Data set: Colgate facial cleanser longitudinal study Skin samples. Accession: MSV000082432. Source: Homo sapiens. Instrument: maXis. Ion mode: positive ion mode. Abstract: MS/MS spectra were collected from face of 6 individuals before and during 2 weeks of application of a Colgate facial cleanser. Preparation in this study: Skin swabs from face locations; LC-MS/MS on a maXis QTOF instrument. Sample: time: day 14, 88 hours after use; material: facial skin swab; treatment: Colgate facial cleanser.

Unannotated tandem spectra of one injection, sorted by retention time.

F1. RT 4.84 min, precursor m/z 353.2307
121.099 9
219.176 7
243.202 6
253.102 11
267.153 7
301.170 6
303.198 10
311.124 6
313.101 6
326.143 8
329.056 6
331.068 7
331.213 5
333.154 10
336.185 7
350.315 6
351.216 8
353.233 100

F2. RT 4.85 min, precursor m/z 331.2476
113.093 16
125.058 17
149.056 100
185.122 25
211.129 23
213.097 25
238.992 16
254.227 23
295.224 27
312.205 19
312.254 14
313.200 14
314.179 11
314.209 12
314.241 21
321.150 17
329.139 12
329.277 22

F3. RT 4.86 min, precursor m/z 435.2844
139.048 19
151.081 11
167.029 14
199.033 10
209.119 11
271.170 10
299.052 11
309.043 11
330.081 10
343.080 19
344.082 10
373.049 14
392.170 12
403.098 81
404.113 13
418.126 26
433.144 66
435.284 100

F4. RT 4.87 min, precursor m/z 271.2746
95.083 14
104.066 27
149.122 20
153.126 37
209.067 17
211.201 20
229.210 100
235.196 18
240.224 26
247.212 26
253.217 32
254.109 11
256.131 20

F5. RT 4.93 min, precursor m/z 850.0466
227.923 3
248.924 4
299.934 3
319.930 6
327.123 3
339.949 4
359.945 3
411.950 3
431.955 3
451.958 3
471.966 4
543.959 13
563.966 6
675.981 22
808.001 100
808.997 14
810.000 4
850.055 34

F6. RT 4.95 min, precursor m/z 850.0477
227.922 5
253.187 4
299.928 5
319.929 5
338.262 4
339.949 5
431.947 4
436.942 4
451.956 6
517.206 3
543.954 7
563.967 7
655.971 5
675.976 11
696.007 4
808.001 100
809.000 17
850.053 32

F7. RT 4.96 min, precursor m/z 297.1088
91.056 17
98.103 19
125.083 19
139.139 15
155.083 16
170.188 17
177.162 16
181.141 22
183.104 19
207.187 20
238.230 22
243.214 17
250.251 22
261.207 18
263.261 16
280.201 17
280.267 100
297.110 81

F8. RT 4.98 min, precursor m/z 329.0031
83.059 8
98.982 33
110.059 6
116.996 7
129.067 9
130.049 16
147.077 8
174.994 32
176.986 18
181.158 5
193.125 6
244.118 6
251.000 12
252.009 15
252.998 12
313.134 6
327.132 6
327.197 100

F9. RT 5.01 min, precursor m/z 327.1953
98.981 4
109.099 8
123.084 7
137.055 7
142.082 6
171.104 9
173.127 6
174.989 22
229.194 10
233.179 3
242.240 5
250.995 19
266.249 6
285.280 5
293.263 6
310.270 5
325.188 4
327.193 100

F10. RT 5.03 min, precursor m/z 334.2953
113.058 6
129.023 9
139.145 9
149.062 14
156.059 6
187.072 6
207.102 7
234.212 6
252.184 8
269.183 8
279.231 10
287.111 8
295.194 14
300.281 9
301.180 13
316.283 14
319.284 11
334.291 100

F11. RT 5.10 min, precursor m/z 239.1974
121.098 12
164.072 7
177.161 9
180.180 10
181.168 4
185.123 11
223.207 10
239.195 100

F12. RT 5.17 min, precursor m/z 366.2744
95.056 32
126.097 20
137.062 18
149.128 25
156.075 51
215.181 22
284.232 34
287.195 5
288.217 22
307.153 16
321.112 11
347.260 18
348.266 36
349.243 15
349.262 23
361.003 11
366.279 100

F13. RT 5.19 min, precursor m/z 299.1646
99.043 23
107.083 31
110.066 23
111.117 30
129.049 17
155.144 33
177.163 21
224.173 25
233.219 20
252.237 30
254.248 20
257.244 68
262.253 25
279.230 19
279.262 38
281.217 15
297.235 20
299.168 100

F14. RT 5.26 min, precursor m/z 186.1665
119.973 26
128.107 97
129.107 11
142.123 100
143.124 29
150.133 19
154.129 34
156.134 39
157.138 13
162.128 22
167.105 22
168.137 34
170.149 37
171.111 18
184.171 20
186.168 85

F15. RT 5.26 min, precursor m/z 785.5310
268.263 100
269.267 22
371.325 83
372.329 16
373.331 4

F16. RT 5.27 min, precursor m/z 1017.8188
268.262 100
269.265 17
270.267 2
371.326 41
372.327 8
741.647 33
742.643 15
743.639 5

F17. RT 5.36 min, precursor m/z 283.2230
81.065 17
107.081 14
139.111 20
174.954 4
179.109 16
207.094 8
223.209 16
240.205 12
240.230 10
265.251 15
267.188 15
268.275 23
281.197 14
283.222 100

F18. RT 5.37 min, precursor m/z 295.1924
81.074 31
95.087 17
107.084 25
159.112 19
161.093 14
180.078 21
189.161 16
192.180 11
211.103 20
211.127 18
239.141 15
259.206 16
276.203 26
277.212 33
278.181 18
279.228 11
293.242 13
295.189 100

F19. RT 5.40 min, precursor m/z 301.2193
95.087 7
125.099 8
183.178 8
203.178 8
219.222 8
252.268 15
260.982 5
264.281 5
268.262 11
273.210 4
281.169 7
281.775 2
282.194 2
282.282 18
283.282 5
299.166 5
299.314 4
301.222 100

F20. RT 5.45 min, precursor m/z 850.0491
175.988 4
248.916 5
249.899 4
250.925 4
320.913 4
339.939 5
429.194 5
431.947 11
451.949 6
523.954 8
543.973 4
563.965 8
635.968 5
675.977 17
676.982 4
807.999 100
809.006 18
850.043 54

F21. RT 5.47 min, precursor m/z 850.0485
227.926 5
243.135 4
275.206 4
315.167 4
327.248 5
362.202 4
372.276 5
391.952 4
431.947 4
451.240 6
451.945 4
543.973 4
563.963 7
675.979 21
696.001 4
807.998 100
809.008 22
850.047 36

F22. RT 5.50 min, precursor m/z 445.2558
133.089 5
151.089 7
152.102 4
159.110 5
229.153 3
254.242 4
263.166 4
291.190 4
305.268 100
306.271 18
311.217 3
315.129 4
337.152 4
349.291 4
368.300 4
374.174 4
385.218 14
445.251 10

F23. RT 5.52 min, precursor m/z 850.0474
225.940 5
298.204 5
319.933 7
322.968 5
327.248 16
344.321 7
362.203 5
407.201 13
429.190 5
443.382 6
451.226 6
675.982 14
695.993 5
808.004 100
808.992 13
810.011 5
847.332 7
850.048 50

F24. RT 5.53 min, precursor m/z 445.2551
109.062 6
151.096 30
225.209 8
243.232 8
254.240 6
287.191 9
297.219 7
305.266 100
306.264 12
340.328 9
347.293 8
349.295 21
353.157 16
366.321 6
374.159 7
376.164 7
425.193 6
426.338 7

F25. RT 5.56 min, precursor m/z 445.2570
89.058 3
151.094 11
195.120 4
213.011 3
229.122 3
236.147 3
269.223 3
305.265 100
306.270 22
307.287 4
310.269 3
345.244 3
349.295 37
350.302 6
366.310 4
415.206 3
443.253 3
443.383 3

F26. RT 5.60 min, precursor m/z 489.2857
133.085 10
143.107 2
195.121 17
243.231 4
261.189 2
262.242 2
297.139 3
349.294 100
350.296 15
351.304 7
393.321 10
394.327 6
396.256 2
410.335 2
411.202 3
421.131 2
429.251 8
487.340 2

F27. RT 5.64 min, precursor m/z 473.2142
142.943 3
156.030 3
159.081 3
177.119 4
200.206 3
202.129 5
221.139 4
233.178 4
239.149 12
243.230 4
244.235 4
245.138 3
287.255 6
393.257 3
393.320 100
394.323 31
395.361 3
473.215 61

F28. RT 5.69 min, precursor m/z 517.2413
89.057 3
95.083 1
104.106 2
184.072 5
239.079 2
243.233 2
265.165 2
283.178 4
319.193 2
353.272 1
363.205 1
397.296 2
398.293 1
437.345 19
438.344 3
439.358 1
457.151 1
517.240 100

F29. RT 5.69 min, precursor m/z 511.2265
109.101 5
143.106 6
161.136 6
167.102 6
177.125 6
233.066 14
251.077 7
273.170 12
277.091 13
295.221 8
301.217 5
337.269 9
343.218 18
361.215 6
429.316 10
431.274 100
432.279 15
511.229 64

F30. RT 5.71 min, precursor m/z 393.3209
111.069 69
123.082 52
127.111 34
133.083 60
151.115 40
156.075 100
167.072 41
172.938 34
177.112 37
189.073 44
239.152 52
255.204 65
280.158 31
319.131 25
360.159 30

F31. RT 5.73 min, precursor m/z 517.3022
89.057 6
133.084 10
177.111 10
239.152 2
243.233 9
283.174 14
287.254 4
437.347 100
438.348 25
439.352 4
455.354 3

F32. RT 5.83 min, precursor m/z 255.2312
81.069 21
95.083 16
97.100 27
107.090 17
109.098 17
121.099 32
127.116 20
139.113 28
157.122 29
169.121 22
171.137 19
217.203 22
219.208 58
220.215 20
236.199 32
237.219 100
238.227 26
255.229 83

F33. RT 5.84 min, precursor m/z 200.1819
98.103 25
100.078 38
109.104 23
128.106 100
142.125 69
154.122 43
156.137 58
157.138 23
163.145 60
168.135 23
170.152 26
171.024 20
181.161 41
182.160 54
184.164 30
187.111 69
196.181 39
197.172 23

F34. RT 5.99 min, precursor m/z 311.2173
155.101 41
169.083 77
217.206 71
221.183 63
239.122 56
247.255 70
267.181 40
291.188 100
293.256 76
309.200 48
309.240 60

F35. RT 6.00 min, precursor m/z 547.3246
133.081 6
157.122 6
167.141 9
185.154 9
219.210 13
220.219 9
237.220 28
238.221 9
243.229 6
255.230 100
256.232 31
271.227 7
407.334 85
408.334 26
451.346 12
468.384 35
469.390 15
487.285 6

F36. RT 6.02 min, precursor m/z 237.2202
93.068 15
97.098 13
149.127 12
163.075 9
171.067 13
177.156 13
183.015 7
194.114 19
203.178 14
219.212 36
237.218 100

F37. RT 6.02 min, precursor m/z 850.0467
228.923 5
245.941 3
256.973 4
359.948 4
381.950 4
451.955 7
523.957 5
525.238 5
543.960 6
563.973 6
583.971 3
655.979 8
675.975 7
676.987 4
808.002 100
808.998 16
810.031 5
850.047 30

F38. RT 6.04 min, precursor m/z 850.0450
227.202 5
247.084 3
299.928 5
322.311 3
359.947 5
416.964 3
431.950 3
473.353 3
543.975 3
544.325 5
563.954 5
583.976 3
655.976 5
675.980 14
807.998 100
809.001 12
810.012 3
850.050 30

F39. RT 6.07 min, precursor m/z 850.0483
237.224 4
245.936 11
246.920 5
247.939 3
255.231 4
256.236 6
319.930 4
431.962 5
473.355 3
543.956 5
563.969 6
583.968 6
655.978 4
675.979 17
807.998 100
809.004 28
809.983 6
850.047 37

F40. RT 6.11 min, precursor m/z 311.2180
85.064 23
133.099 21
179.143 7
194.095 20
209.106 3
216.141 16
225.188 10
233.188 15
245.060 16
257.191 13
268.256 26
275.106 12
286.199 19
293.203 19
309.239 11
311.215 100

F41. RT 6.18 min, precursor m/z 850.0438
131.032 3
227.919 3
228.908 3
246.916 3
319.927 6
320.920 3
411.937 3
543.966 4
563.956 5
635.959 4
655.985 3
675.978 8
695.987 3
696.987 4
808.002 100
809.011 12
810.024 4
850.044 24

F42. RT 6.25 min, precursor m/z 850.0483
227.928 5
319.933 8
355.290 5
359.209 3
431.947 5
451.954 6
471.950 5
530.333 3
543.960 4
563.978 4
675.986 10
695.986 3
807.999 100
808.160 3
809.004 17
810.018 7
848.510 4
850.052 42

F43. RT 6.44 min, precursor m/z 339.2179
85.100 9
113.137 5
195.091 2
217.147 3
223.205 5
225.218 4
229.175 4
229.197 2
237.180 3
265.109 4
276.230 3
296.293 3
321.132 2
323.216 2
333.188 3
337.104 17
337.233 62
339.216 100

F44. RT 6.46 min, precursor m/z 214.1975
97.064 45
101.059 65
121.092 65
125.093 51
153.123 46
154.132 100
170.155 37
184.166 36
196.171 56
198.184 30
210.182 46
211.200 46

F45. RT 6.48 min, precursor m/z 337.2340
95.085 1
97.066 1
127.154 1
131.942 1
141.127 1
161.093 1
175.112 1
190.999 2
193.199 1
235.208 1
239.063 1
279.232 1
301.229 1
302.088 1
318.264 1
335.113 1
335.267 1
337.234 100

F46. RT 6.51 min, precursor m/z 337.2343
85.101 10
116.086 7
258.091 6
264.167 8
279.234 7
313.163 7
321.291 5
335.219 7
337.233 100

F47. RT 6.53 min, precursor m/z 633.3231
139.051 1
161.131 1
239.091 1
265.101 1
285.236 1
303.250 1
319.220 2
321.237 1
326.235 2
333.235 3
337.109 2
513.377 9
514.378 3
553.377 2
553.433 2
554.380 2
554.443 1
633.324 100

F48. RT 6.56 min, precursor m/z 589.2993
123.113 12
158.096 11
230.221 11
249.224 9
269.253 13
287.237 10
291.150 9
295.114 9
307.127 10
307.230 14
327.212 14
354.161 9
383.319 9
388.364 10
509.400 39
510.401 17
587.286 12
589.297 100

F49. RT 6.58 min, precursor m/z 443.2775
89.061 6
107.070 79
108.075 6
135.117 4
151.097 4
187.025 50
188.024 6
209.190 15
210.191 4
227.204 12
303.287 100
304.293 17
347.312 15
363.320 4
364.334 6
383.245 57
384.245 12
441.306 4

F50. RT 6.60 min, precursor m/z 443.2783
99.084 9
107.071 100
108.075 9
187.026 50
191.180 15
199.148 9
241.246 15
257.234 10
267.200 9
275.124 11
303.288 100
304.292 25
308.198 9
338.301 11
347.319 9
365.337 9
383.246 22
384.260 20

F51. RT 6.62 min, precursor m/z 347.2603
97.105 2
106.086 3
109.104 3
113.061 4
143.104 3
151.115 3
189.124 3
273.228 5
285.270 3
289.113 3
301.218 100
302.221 20
303.221 4
309.283 3
330.256 2
345.238 4
345.323 7
347.261 38

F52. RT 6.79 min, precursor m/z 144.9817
103.956 7
106.064 4
121.966 77
131.960 14
144.981 100

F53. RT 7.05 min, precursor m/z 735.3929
89.059 1
133.086 1
177.113 1
339.285 7
340.288 1
419.245 1
441.220 1
571.419 1
615.444 9
616.447 3
617.458 1
633.453 1
634.463 2
635.467 1
636.469 1
655.500 5
656.501 3
735.393 100

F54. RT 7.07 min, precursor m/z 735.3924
81.074 1
117.089 1
133.088 2
241.096 1
285.285 1
339.285 8
340.285 2
341.274 1
343.282 1
377.272 1
571.419 1
615.446 10
616.440 3
617.466 1
634.450 1
655.498 6
656.505 4
735.393 100

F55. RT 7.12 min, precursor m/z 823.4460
123.121 2
287.142 2
339.286 2
442.278 2
467.299 2
481.329 2
481.357 2
482.324 2
485.254 3
703.505 6
704.505 3
721.533 2
722.509 4
723.516 2
743.548 9
821.514 3
821.592 2
823.445 100

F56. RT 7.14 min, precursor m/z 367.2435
89.057 2
109.099 2
139.057 3
185.042 3
191.180 2
195.171 3
207.182 2
257.206 2
258.211 2
267.266 2
322.308 2
324.321 11
325.205 2
327.045 2
327.213 2
365.124 2
365.268 68
367.245 100

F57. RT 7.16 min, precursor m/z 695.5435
281.246 2
353.265 43
354.269 9
365.265 100
366.268 23
367.244 8

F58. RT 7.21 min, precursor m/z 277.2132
99.082 7
120.042 6
131.082 7
138.062 6
140.057 6
149.030 11
153.088 7
166.085 9
177.167 2
181.129 6
202.086 10
233.135 6
237.051 6
259.155 5
259.196 4
277.212 100

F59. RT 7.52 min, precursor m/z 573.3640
90.065 3
97.101 3
107.071 4
133.083 9
177.112 11
221.138 3
235.135 3
283.178 22
299.287 6
300.296 4
343.322 3
453.354 3
493.412 100
494.413 25
495.418 11
511.422 7
570.483 4
571.375 7

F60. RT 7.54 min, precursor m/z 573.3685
89.062 6
113.135 6
127.115 6
133.085 22
182.119 7
192.970 5
215.133 9
221.138 8
257.067 5
265.160 6
283.175 11
325.202 11
343.322 7
449.388 5
493.408 100
494.413 57
495.417 12
570.478 5

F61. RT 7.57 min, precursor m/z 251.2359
98.111 20
121.100 16
135.121 22
163.150 19
177.164 24
179.175 18
195.139 16
195.169 18
233.227 35
251.240 100

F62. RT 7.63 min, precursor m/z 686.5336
89.056 9
133.085 11
177.109 14
198.081 6
261.140 7
343.313 8
401.190 7
407.270 7
603.441 32
604.444 13
605.418 10
625.473 11
625.498 11
626.479 8
669.517 26
670.502 6
683.426 7
686.532 100

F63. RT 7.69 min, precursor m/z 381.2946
95.083 2
97.058 4
105.072 5
115.077 3
127.077 4
127.111 3
185.148 3
189.160 4
229.202 5
291.157 4
295.138 3
309.129 3
317.183 3
361.351 4
362.296 2
379.264 7
379.303 3
381.289 100

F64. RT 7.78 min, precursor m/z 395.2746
115.067 4
142.057 3
180.075 5
187.145 3
193.115 5
195.132 3
237.102 3
242.186 3
277.195 4
281.178 3
335.294 4
355.182 4
361.226 4
377.347 4
393.185 3
393.252 3
393.298 9
395.271 100

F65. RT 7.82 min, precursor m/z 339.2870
159.143 4
185.083 5
221.107 2
226.220 1
300.183 3
323.288 6
337.106 13
337.174 2
337.210 5
337.232 3
339.285 100

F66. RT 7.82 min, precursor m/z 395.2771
105.075 5
135.089 10
138.066 11
145.046 7
151.040 10
195.061 8
213.075 8
221.212 6
227.201 6
265.109 7
279.202 6
280.161 4
337.089 5
337.146 10
393.236 8
393.294 17
395.279 100

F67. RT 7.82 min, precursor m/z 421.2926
117.065 6
117.094 6
133.107 5
161.143 5
175.093 5
187.112 8
207.100 5
221.053 6
251.122 4
270.239 4
299.166 4
311.315 5
335.166 5
339.178 4
361.330 5
419.273 8
419.309 16
421.296 100

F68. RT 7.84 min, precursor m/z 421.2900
171.098 3
195.121 4
211.038 3
221.077 1
234.224 3
240.183 3
254.146 4
312.265 2
339.299 2
340.188 4
357.141 2
400.357 2
402.339 3
405.357 1
419.211 4
419.263 4
421.296 100

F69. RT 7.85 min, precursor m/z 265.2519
107.084 8
109.102 5
111.040 5
127.075 6
160.097 8
247.244 42
265.256 100

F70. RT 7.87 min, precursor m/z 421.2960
97.106 7
107.088 7
116.069 3
135.113 4
165.124 4
189.155 4
190.095 2
193.080 3
215.067 4
221.061 5
257.185 4
321.149 3
333.238 4
339.194 5
347.300 5
375.091 3
419.352 4
421.294 100

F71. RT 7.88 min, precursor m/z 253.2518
93.069 5
95.086 100
96.088 13
97.065 11
97.100 19
109.102 48
111.116 14
123.115 24
125.130 12
155.142 11
159.114 13
191.180 13
207.112 7
217.194 13
223.201 9
235.241 35
236.245 11
253.250 73

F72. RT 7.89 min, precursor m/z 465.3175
89.056 12
115.073 9
133.085 10
151.145 17
177.110 8
197.218 7
233.124 8
254.159 10
271.233 10
306.294 7
311.299 9
353.322 10
385.260 9
445.370 10
447.374 9
449.410 10
463.323 13
465.322 100

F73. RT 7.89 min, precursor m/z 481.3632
121.100 3
155.102 5
176.140 4
228.161 3
229.140 6
243.213 4
267.194 4
280.266 4
282.199 3
325.241 4
357.328 3
398.331 3
423.342 3
463.394 4
478.351 3
479.274 4
479.338 45
481.364 100

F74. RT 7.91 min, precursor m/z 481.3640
81.070 13
161.095 7
163.146 10
183.177 9
191.105 7
207.063 7
221.114 9
229.139 19
263.227 7
271.263 8
280.265 12
299.257 7
397.318 7
409.314 7
479.146 8
479.249 12
479.342 37
481.360 100
